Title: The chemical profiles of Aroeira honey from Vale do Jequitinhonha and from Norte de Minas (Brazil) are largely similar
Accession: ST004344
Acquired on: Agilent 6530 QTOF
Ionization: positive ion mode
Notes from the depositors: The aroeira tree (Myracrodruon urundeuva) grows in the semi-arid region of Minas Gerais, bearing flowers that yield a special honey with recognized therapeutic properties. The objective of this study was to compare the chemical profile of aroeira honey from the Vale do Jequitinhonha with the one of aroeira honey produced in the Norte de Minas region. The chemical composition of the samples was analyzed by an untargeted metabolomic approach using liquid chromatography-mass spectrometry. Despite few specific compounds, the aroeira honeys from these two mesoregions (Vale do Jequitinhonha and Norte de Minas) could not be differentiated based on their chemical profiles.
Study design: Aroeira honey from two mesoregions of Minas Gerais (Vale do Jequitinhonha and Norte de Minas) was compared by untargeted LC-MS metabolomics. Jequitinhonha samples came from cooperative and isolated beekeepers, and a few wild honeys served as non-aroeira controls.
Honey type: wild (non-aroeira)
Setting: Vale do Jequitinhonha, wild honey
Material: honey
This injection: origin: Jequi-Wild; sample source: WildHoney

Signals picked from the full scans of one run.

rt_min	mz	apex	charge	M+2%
3.22	214.107	1.1e3	-	-
3.22	414.138	1.1e3	-	-
3.22	100.958	9.9e2	-	-
3.22	102.996	9.8e2	-	-
3.22	213.124	9.5e2	-	-
3.22	152.070	3.3e3	-	-
3.22	112.047	1.1e3	-	-
3.22	204.123	9.7e2	-	-
3.23	185.042	1.6e3	-	-
3.23	122.059	1.3e3	-	-
3.23	247.046	1.1e3	-	-
3.23	113.942	9.7e2	-	-
3.23	212.924	9.6e2	-	-
3.24	186.112	2.0e3	-	-
3.24	175.019	1.9e3	-	-
3.24	244.942	1.8e3	-	-
3.25	113.964	3.7e3	-	-
3.25	192.974	1.3e3	-	-
3.25	133.927	1.3e3	-	-
3.25	315.158	1.3e3	-	-
3.25	441.298	1.2e3	-	-
3.25	246.135	1.2e3	-	-
3.25	471.113	1.0e3	-	-
3.25	112.085	9.8e2	-	-
3.25	156.959	9.5e2	-	-
3.26	142.993	3.0e3	-	-
3.26	174.991	2.7e3	-	-
3.26	241.029	1.8e3	-	-
3.26	135.003	1.5e3	-	-
3.26	435.052	1.5e3	-	-
3.26	359.095	1.2e3	-	-
3.26	182.992	1.1e3	-	-
3.26	155.021	1.1e3	-	-
3.27	114.997	4.0e3	-	-
3.27	354.142	2.4e3	-	-
3.27	414.269	1.8e3	-	-
3.27	393.297	1.8e3	-	-
3.27	279.162	1.2e3	-	-
3.27	102.128	1.0e3	-	-
3.27	164.987	1.0e3	-	-
